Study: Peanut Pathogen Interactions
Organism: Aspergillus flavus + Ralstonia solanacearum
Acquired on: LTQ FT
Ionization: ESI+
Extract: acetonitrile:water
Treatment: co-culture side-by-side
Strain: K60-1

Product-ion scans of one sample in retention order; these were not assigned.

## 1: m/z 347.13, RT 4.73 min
{"mz": [184.943,329.136,261.048,303.119,128.962,337.781,330.159,287.127,147.023,311.169,249.107,301.228,317.264,203.060,228.115,259.157,215.084,219.129,258.215,319.202,214.033,285.223,257.060,315.039,201.039,217.143,338.689,129.984], "intensity": [1000,978,379,307,287,251,226,178,172,134,127,125,101,94,82,77,75,72,71,70,65,65,63,61,60,57,52,51]}

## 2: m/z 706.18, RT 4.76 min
{"mz": [687.228,688.162,661.214,547.331,645.314,543.359,507.475,591.547,577.333,463.227,503.254,673.496,451.184,491.272,675.410,590.364,425.271,509.143,662.332,617.244,525.026,659.406,393.413,531.248,589.342,521.285,557.256,599.425], "intensity": [1000,549,379,310,179,155,153,147,142,138,137,126,126,117,110,109,107,106,105,102,98,87,86,85,79,75,75,74]}

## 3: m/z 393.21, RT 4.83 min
{"mz": [375.129,349.139,376.207,384.314,357.197,281.181,361.128,309.066,305.058,346.944,333.139,260.928,129.100,321.130,273.122,287.087,228.171,265.159,303.141,348.180,371.422,380.917,243.215,120.016,331.175,278.053,262.110], "intensity": [1000,548,272,242,206,154,147,128,107,98,94,71,71,65,62,62,58,57,56,52,50,49,45,43,43,42,41]}

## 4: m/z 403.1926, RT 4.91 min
{"mz": [386.223,394.825,387.202,385.321,135.948,290.130,344.179,288.132,270.114,175.012,371.264,272.130,368.262,360.148,375.212,276.168,287.173,358.176,242.162,257.136,289.344,291.207,129.062,258.048,395.769,391.903,388.990,304.229], "intensity": [1000,625,302,289,175,160,136,134,121,119,117,114,104,103,102,100,96,93,87,86,79,78,78,76,75,74,73,73]}

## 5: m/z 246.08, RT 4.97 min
{"mz": [229.137,228.120,129.059,146.974,227.136,175.075,157.055,187.119,83.872,211.050,85.894,218.109,186.162,217.138,202.103,132.930,237.140,106.004,236.236,88.028,200.149,101.941], "intensity": [1000,992,505,257,201,172,165,115,100,97,78,75,73,66,61,60,57,56,55,54,54,53]}

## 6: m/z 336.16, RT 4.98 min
{"mz": [318.121,326.812,318.976,304.094,317.292,290.133,308.060,292.128,277.215,329.719,262.147,194.074,208.184,224.192,237.106,276.096,305.990,327.870,291.075,274.212,289.153,204.136,264.169,206.182,180.039,237.967,303.042,248.181], "intensity": [1000,468,303,250,229,210,194,189,178,138,132,127,125,122,104,96,93,82,81,81,79,76,70,69,68,59,59,55]}

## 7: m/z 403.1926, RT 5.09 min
{"mz": [386.216,394.906,385.448,387.132,136.019,290.093,344.080,288.153,175.105,360.175,258.161,371.253,272.137,256.236,276.167,273.129,270.149,129.036,291.161,157.045,346.323,264.258,368.236,271.335,289.174,381.991,242.125,375.179], "intensity": [1000,840,409,409,199,181,149,146,141,122,122,122,114,110,107,102,99,98,96,89,85,84,80,75,74,73,72,70]}

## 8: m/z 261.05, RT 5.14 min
{"mz": [128.955,243.103,147.924,242.095,244.176,146.973,83.968,85.942,129.995,215.083,201.015,226.073,225.092], "intensity": [1000,702,349,282,218,182,129,100,91,48,46,44,43]}

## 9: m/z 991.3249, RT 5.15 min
{"mz": [973.244,974.302,830.542,947.248,975.274,910.010,506.309,893.258,838.913,872.430,932.199,917.434,829.489,711.046,828.813,911.369,949.175,944.760,942.552,749.047,902.965,948.374,873.276,955.363,929.383,931.275,833.301,959.233], "intensity": [1000,900,475,420,303,260,238,218,213,206,206,190,166,165,161,157,154,153,150,145,144,138,137,136,133,132,129,127]}

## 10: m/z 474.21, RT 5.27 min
{"mz": [456.180,455.201,457.173,464.537,245.186,465.440,357.109,359.384,438.171,244.122,263.182,262.108,395.026,343.234,345.156,360.227,342.313,461.400,327.124,415.207,246.111,341.116,428.244,247.108,229.161,439.268,429.305,371.285], "intensity": [1000,616,422,416,272,245,218,167,133,130,127,123,116,114,111,107,104,104,101,93,90,89,87,85,81,77,75,75]}

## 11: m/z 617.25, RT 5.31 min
{"mz": [599.283,598.396,600.255,581.119,608.072,572.343,497.164,529.199,455.199,573.342,607.242,554.286,488.007,512.212,585.358,485.334,588.280,556.223,579.912,571.276,526.798,545.254,557.047,500.171,574.172,348.974,601.364,570.423], "intensity": [1000,975,380,239,239,231,165,157,155,144,136,136,130,129,128,128,128,123,122,119,116,114,110,110,106,106,105,103]}

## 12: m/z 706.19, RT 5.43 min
{"mz": [687.141,688.213,547.254,673.375,661.378,509.276,645.307,543.193,463.325,617.301,660.488,677.278,451.168,591.412,643.271,647.213,590.281,503.315,577.319,659.454,533.340,636.510,393.170,696.349,549.158,618.419,507.290,631.182], "intensity": [1000,529,425,319,286,244,221,211,174,171,159,159,157,149,143,140,138,132,132,117,110,107,105,102,100,96,96,96]}

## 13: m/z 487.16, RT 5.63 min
{"mz": [468.305,469.300,477.447,373.291,369.173,442.214,355.195,443.332,327.253,415.362,387.222,341.228,371.320,451.006,287.277,375.183,399.268,470.288,429.094,398.180,340.368,358.189,478.219,427.094,349.007,424.385,323.791,370.334], "intensity": [1000,833,487,475,398,387,382,277,272,270,259,253,201,200,197,190,165,156,148,147,141,141,128,125,122,119,115,106]}

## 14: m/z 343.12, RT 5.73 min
{"mz": [326.966,325.207,324.290,229.093,326.170,297.144,299.210,334.252,211.112,296.143,298.330,283.048,285.184,328.245,255.174,243.069,315.123,286.168,313.210,284.160,269.146,271.213,293.154,270.136,314.327,228.166,307.266,312.021], "intensity": [1000,749,586,366,322,258,200,189,180,163,162,143,112,110,96,96,94,84,84,81,79,78,76,74,73,72,71,71]}

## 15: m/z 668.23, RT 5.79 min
{"mz": [635.327,649.286,636.338,623.225,650.284,551.338,507.258,651.240,527.242], "intensity": [1000,228,182,129,102,54,49,46,41]}

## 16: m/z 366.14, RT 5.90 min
{"mz": [202.961,305.013,347.064,305.986,348.100,204.049,184.922,243.114,275.044], "intensity": [1000,621,530,131,122,111,77,63,41]}

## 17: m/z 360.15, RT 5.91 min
{"mz": [342.152,341.299,343.157,129.062,313.176,351.379,270.144,314.168,146.951,288.169,315.067,228.204,331.266,242.179,316.022,327.220,130.050,271.180,287.135,231.070,323.039,302.311,353.838,324.205,157.080,286.117,273.220,298.179], "intensity": [1000,991,577,430,358,295,250,241,224,198,194,191,188,183,178,169,162,162,159,148,146,141,141,135,131,126,116,110]}

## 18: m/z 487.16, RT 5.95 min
{"mz": [469.213,478.435,369.098,468.242,415.198,443.154,341.230,470.243,355.122,366.996,427.124,327.136,451.240,245.051,324.892,359.216,479.316,429.257,457.346,373.428,437.520,358.186,370.236,356.105,340.185,430.428,354.403,441.189], "intensity": [1000,512,324,272,258,235,222,202,180,172,150,139,125,123,121,115,114,109,102,101,93,91,90,87,86,85,84,81]}

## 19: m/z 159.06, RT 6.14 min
{"mz": [98.908,116.847,56.897], "intensity": [1000,434,169]}

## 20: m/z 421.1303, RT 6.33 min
{"mz": [321.097,404.145,377.206,403.130,349.165,146.929,338.178,386.149,413.375,405.141,322.125,376.178,375.232,305.138,368.225,378.183,389.221,363.313,203.011,308.234,350.181,221.074,294.193,287.104,390.328,361.192,372.820,240.078], "intensity": [1000,722,266,212,196,172,172,167,149,125,121,111,105,97,90,88,78,71,68,59,57,56,55,50,50,49,49,47]}

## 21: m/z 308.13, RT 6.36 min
{"mz": [290.160,234.018,289.122,232.956,264.092,262.156,280.077,195.086,251.209,260.140,263.136,247.169,272.180,291.245,179.110,251.950,261.197,248.004,265.154,241.015,299.684,279.264,224.205,194.113,207.253,283.944,189.982,280.978], "intensity": [1000,995,376,309,258,227,224,201,189,182,152,149,127,117,107,96,91,85,77,75,75,67,66,63,61,59,56,53]}

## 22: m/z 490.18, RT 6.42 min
{"mz": [472.253,481.318,473.227,471.423,446.211,480.530,331.168,455.277,376.188,460.130,375.232,454.241,262.155,402.057,343.061,429.381,377.205,459.017,276.149,432.145,360.961,447.342,428.366,430.229,400.046,371.241,261.076,457.184], "intensity": [1000,334,296,173,158,149,139,123,117,112,106,99,97,92,90,85,84,83,82,66,65,64,64,63,62,62,61,59]}

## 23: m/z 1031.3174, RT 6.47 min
{"mz": [527.140,971.189,869.149,1013.344,972.179,1014.466,851.199,707.223,870.182,941.107,995.426,689.211,1015.470,987.372,868.355,969.162,970.058,706.265,900.401,1012.720,1001.185,585.093], "intensity": [1000,728,317,312,263,143,123,112,88,84,76,73,72,68,62,57,57,52,50,43,42,41]}

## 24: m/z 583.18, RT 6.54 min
{"mz": [547.289,565.308,564.254,495.281,548.323,525.260,539.308,574.019,507.278,496.252,481.255,552.328,526.310,538.345,459.286,463.341,508.269,470.432,305.225,550.391,546.213,523.124,421.276,553.205,503.151,454.166,453.196,522.231], "intensity": [1000,771,625,371,368,365,259,247,203,172,172,165,163,151,150,147,138,132,129,126,124,119,117,116,114,111,106,105]}

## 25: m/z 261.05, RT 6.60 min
{"mz": [128.950,243.079,147.944,242.098,244.043,147.007,83.963,86.010,129.952,226.007,201.052,219.064,197.093], "intensity": [1000,842,461,281,270,189,136,128,121,69,68,61,58]}

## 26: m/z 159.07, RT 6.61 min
{"mz": [98.911,116.856,56.895,102.884], "intensity": [1000,430,167,103]}

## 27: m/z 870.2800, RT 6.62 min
{"mz": [851.318,809.194,852.469,707.229,825.276,837.331,781.458,527.169,689.331,706.255,838.395,848.817,545.254,683.395,698.531,826.376,810.122,833.101,737.316,841.452,688.275,521.379,681.556,690.192,807.232,741.249,639.412,796.762], "intensity": [1000,416,375,238,169,169,105,80,75,71,70,69,61,58,57,56,55,53,52,52,52,51,48,47,46,44,43,43]}

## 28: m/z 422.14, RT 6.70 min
{"mz": [321.083,404.192,412.499,403.277,377.196,349.185,146.851,322.114,375.178,413.352,405.132,338.187,305.127,376.156,202.882,378.221,386.213,389.140,221.057,363.290,390.230,240.048,309.098,287.139,347.154], "intensity": [1000,399,271,267,239,184,154,113,109,100,97,88,79,79,75,71,62,58,54,53,52,51,49,48,47]}

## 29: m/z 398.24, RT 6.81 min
{"mz": [380.150,388.962,383.298,251.064,315.206,381.275,382.148,352.212,268.887,379.317,285.205,354.151,389.943,366.265,362.082,270.159,210.030,283.243,331.196,365.214,369.758,375.379,267.199,299.210,341.204,155.988,368.108,340.267], "intensity": [1000,901,324,263,261,258,221,214,204,181,169,144,139,135,133,130,128,117,106,104,99,99,95,87,87,81,80,76]}

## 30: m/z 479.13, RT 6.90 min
{"mz": [460.169,461.191,435.166,419.195,469.503,305.050,393.199,470.401,434.148,349.223,447.273,263.077,317.061,443.162,433.130,417.202,462.166,394.200,442.124,350.246,415.092,412.098,366.139,364.098,307.233,420.290,446.235,359.083], "intensity": [1000,983,786,757,613,442,348,327,177,169,148,146,136,134,128,125,117,110,108,108,108,103,101,101,99,97,97,96]}

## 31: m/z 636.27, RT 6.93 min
{"mz": [463.231,617.222,618.226,591.249,507.202,419.227,547.261,626.541,464.301,506.157,603.415,592.289,437.271,521.275,599.153,619.200,575.224,455.121,548.365,563.347,503.199,484.078,505.309,393.105,500.249,477.289,604.623,607.143], "intensity": [1000,670,429,260,250,207,202,192,175,141,135,126,115,112,103,94,77,72,65,65,63,62,61,57,57,56,53,53]}

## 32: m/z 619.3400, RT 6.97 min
{"mz": [601.210,600.246,419.213,602.373,575.289,503.306,587.409,609.524,574.409,583.191,588.319,472.153,420.168,486.133,529.144,473.174,576.315,547.332,559.130,561.514,491.381,505.332,415.223,490.258,277.011,488.364,373.213,582.206], "intensity": [1000,559,416,356,223,208,178,163,162,149,138,127,123,117,112,105,102,99,97,93,93,91,89,88,87,87,86,86]}

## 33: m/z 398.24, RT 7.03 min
{"mz": [380.090,388.967,383.156,382.177,285.125,251.079,315.176,366.191,381.086,352.149,269.098,354.180,298.831,362.215,379.028,389.932,313.148,331.129,267.024,156.007,210.088,283.119,385.861,324.212,340.362,370.220,244.183,226.040], "intensity": [1000,703,369,231,225,221,220,193,189,178,133,124,116,103,102,98,93,89,87,79,76,75,73,71,69,66,65,65]}

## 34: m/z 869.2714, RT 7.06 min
{"mz": [851.290,809.207,707.212,852.343,837.416,825.318,689.208,807.232,833.515,839.443,739.541,545.117,808.276,690.273,527.216,706.335,707.955,683.477,780.380,688.039,811.445,826.268,738.329,722.291,754.615,838.329,823.331,697.494], "intensity": [1000,678,442,402,247,181,153,141,125,94,90,87,82,82,80,77,73,71,69,69,68,65,64,63,63,62,61,61]}

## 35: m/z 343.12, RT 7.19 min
{"mz": [326.997,325.097,324.172,229.178,297.092,333.792,326.127,211.134,299.101,283.044,315.122,296.225,271.068,313.226,301.124,298.098,269.210,328.028,254.060,311.107,272.164,243.109,195.060,284.150,255.068,332.956,310.212,225.053], "intensity": [1000,925,609,553,434,405,333,333,320,292,243,195,178,172,171,163,140,140,134,132,126,124,123,123,110,107,107,104]}

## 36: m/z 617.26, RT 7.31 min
{"mz": [599.294,598.218,572.288,600.408,607.518,573.282,580.205,459.284,488.214,513.266,469.319,581.352,375.183,586.315,503.232,554.361,555.161,501.308,527.302,485.309,558.566,576.868,551.416,557.226,571.422,529.270,541.238,512.298], "intensity": [1000,853,303,295,281,246,179,168,168,158,148,145,144,140,137,131,129,125,124,123,122,109,108,108,106,103,100,99]}

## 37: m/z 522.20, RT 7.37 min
{"mz": [477.158,419.214,503.332,463.228,433.152,504.264,375.376,393.165,512.513,303.248,461.310,513.492,437.351,479.388,478.313,331.203,389.025,349.294,381.071,305.202,287.047,435.407,494.886,505.349,449.125,421.327,347.041,493.651], "intensity": [1000,942,737,629,567,565,384,269,247,234,228,203,186,181,180,165,161,154,153,148,120,118,106,96,92,91,90,86]}

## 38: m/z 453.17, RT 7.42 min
{"mz": [435.204,434.278,444.453,436.111,421.173,408.220,272.173,409.124,417.227,415.388,393.100,407.086,420.122,346.774,290.093,324.050,339.127,437.534,394.168,338.268,340.220,364.230,322.214,273.060,323.135,372.156,440.469,363.260], "intensity": [1000,502,284,189,171,116,104,101,98,97,96,96,89,79,74,71,68,67,63,56,56,50,48,48,47,47,47,47]}

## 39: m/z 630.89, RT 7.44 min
{"mz": [613.196,595.328,612.086,570.108,592.388,468.140,614.275,571.160,594.433,587.367,469.227,542.271,586.349,620.939,499.214,510.183,517.058,564.409,551.331,569.174,543.235,348.169,509.253,511.293,502.117,622.193,459.265,467.214], "intensity": [1000,566,512,412,392,392,325,233,228,216,194,178,174,174,173,164,146,132,130,129,123,123,116,113,107,106,105,103]}

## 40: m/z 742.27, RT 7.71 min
{"mz": [723.372,709.381,724.276,697.465,463.385,523.345,653.323,681.444,553.482,613.285,698.504,639.490,579.187,654.353,655.326,725.262,626.341,641.539,683.452,713.311,625.483,595.271,462.747,513.081], "intensity": [1000,340,312,163,154,147,120,92,65,60,59,55,55,53,53,52,49,48,47,47,46,45,43,41]}

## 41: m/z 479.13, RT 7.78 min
{"mz": [460.175,461.156,419.180,435.196,469.486,393.230,305.071,434.141,349.205,447.293,263.128,470.317,391.147,363.107,442.247,443.254,446.216,375.157,317.073,347.115,365.195,433.148,470.999,350.179,448.386,388.963,418.315,456.371], "intensity": [1000,776,708,624,602,423,410,238,211,144,131,122,122,120,120,108,103,98,98,97,95,94,93,92,91,90,90,86]}

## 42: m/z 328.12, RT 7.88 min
{"mz": [217.001,310.109,309.234,215.022,133.935,319.175,216.019,234.079,230.065,311.108,292.018,284.133,282.121,229.165,232.984,240.303,283.082,297.964,300.180,268.152,213.137,271.288,154.128,299.277,295.171,254.037,211.167,196.030], "intensity": [1000,845,413,307,296,276,224,198,175,168,163,145,145,138,126,126,107,106,101,97,95,92,85,84,79,77,75,72]}

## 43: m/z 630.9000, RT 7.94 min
{"mz": [612.197,613.224,570.157,592.337,595.366,614.114,510.151,620.852,468.085,594.409,587.352,622.160,499.278,484.241,542.456,571.042,467.186,502.138,543.247,511.166,483.291,409.181,541.241,507.339,526.317,459.170,515.385,508.962], "intensity": [1000,711,509,446,391,355,334,315,309,271,209,176,162,156,154,137,136,131,129,128,127,126,123,115,113,112,106,104]}

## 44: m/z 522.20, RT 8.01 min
{"mz": [419.339,503.222,477.259,463.287,489.274,433.303,504.245,349.269,375.298,459.340,381.163,393.235,331.226,303.184,345.148,461.230,435.242,437.405,407.755,478.179,449.291,287.171,479.173,436.483,476.658,305.179,243.087,493.240], "intensity": [1000,892,532,479,356,304,261,226,211,182,162,161,159,151,114,113,106,100,98,92,90,85,76,71,71,70,68,67]}

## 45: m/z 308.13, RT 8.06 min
{"mz": [290.074,233.995,289.340,262.166,298.961,263.983,178.889,280.217,194.954,251.898,291.042,247.116,260.137,232.972,248.141,251.147,244.073,271.957,282.984,237.073,242.181,235.995,246.245,263.138,279.181,275.920,187.943,243.142], "intensity": [1000,812,336,330,316,203,200,199,178,178,174,162,151,143,139,126,123,102,96,87,81,78,77,74,69,67,63,63]}

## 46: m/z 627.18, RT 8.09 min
{"mz": [591.317,608.268,609.192,539.379,594.235,582.222,583.195,617.516,590.546,610.280,592.417,569.387,514.298,552.288,551.373,513.103,495.195,376.177,503.272,538.451,465.321,525.160,467.232,510.272,507.333,464.240,566.196,498.193], "intensity": [1000,693,389,295,239,202,187,167,162,146,145,121,115,112,107,104,104,104,98,94,90,76,76,74,74,73,71,69]}

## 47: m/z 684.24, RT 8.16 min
{"mz": [651.286,597.408,557.236,666.187,665.191,419.359,639.293,331.213,595.403,667.258,653.109,435.300,640.296,463.323,675.823,649.320,652.246,428.773,375.146,627.333,598.554,437.293,623.591,271.177,674.604,611.348,243.163,569.443], "intensity": [1000,914,512,464,403,369,303,235,220,215,178,154,144,138,133,129,126,124,114,114,112,107,107,100,100,100,97,91]}

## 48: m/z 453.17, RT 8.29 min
{"mz": [435.203,443.458,434.321,444.327,436.158,409.087,421.198,363.043,407.262,416.303,417.278,290.168,408.201,339.053,272.232,420.274,394.159,331.242,347.006,440.684,431.008,422.152,338.098,393.135,340.141,291.139,406.342,425.248], "intensity": [1000,430,383,323,151,149,121,113,104,103,97,95,90,86,84,84,84,77,68,60,60,57,56,56,54,50,49,49]}

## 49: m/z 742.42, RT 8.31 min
{"mz": [723.380,724.349,709.378,463.272,732.911,523.285,697.475,710.423,698.304,613.348,695.361,667.163,653.755,725.301,683.447,497.310,652.925,696.320,642.373,570.400,654.520,641.382,553.367,699.552,668.490,730.785,525.507,706.356], "intensity": [1000,459,336,271,125,115,114,105,74,69,69,54,53,53,52,50,49,48,47,47,46,46,44,44,43,42,41,40]}

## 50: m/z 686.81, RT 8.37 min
{"mz": [434.148,668.223,669.350,605.306,642.180,353.074,525.244,515.345,524.187,656.234,553.432,654.375,596.350,640.500,624.302,573.034,507.274,566.023,557.243,555.320,650.312,419.328,598.399,570.306,539.352,345.119,344.310,567.109], "intensity": [1000,627,349,299,242,229,220,132,120,116,111,107,104,99,98,91,84,81,80,79,78,73,72,64,63,61,60,59]}

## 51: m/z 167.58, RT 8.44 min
{"mz": [120.988,94.867,123.012,120.022,148.960,150.009,139.040], "intensity": [1000,347,169,164,151,64,61]}
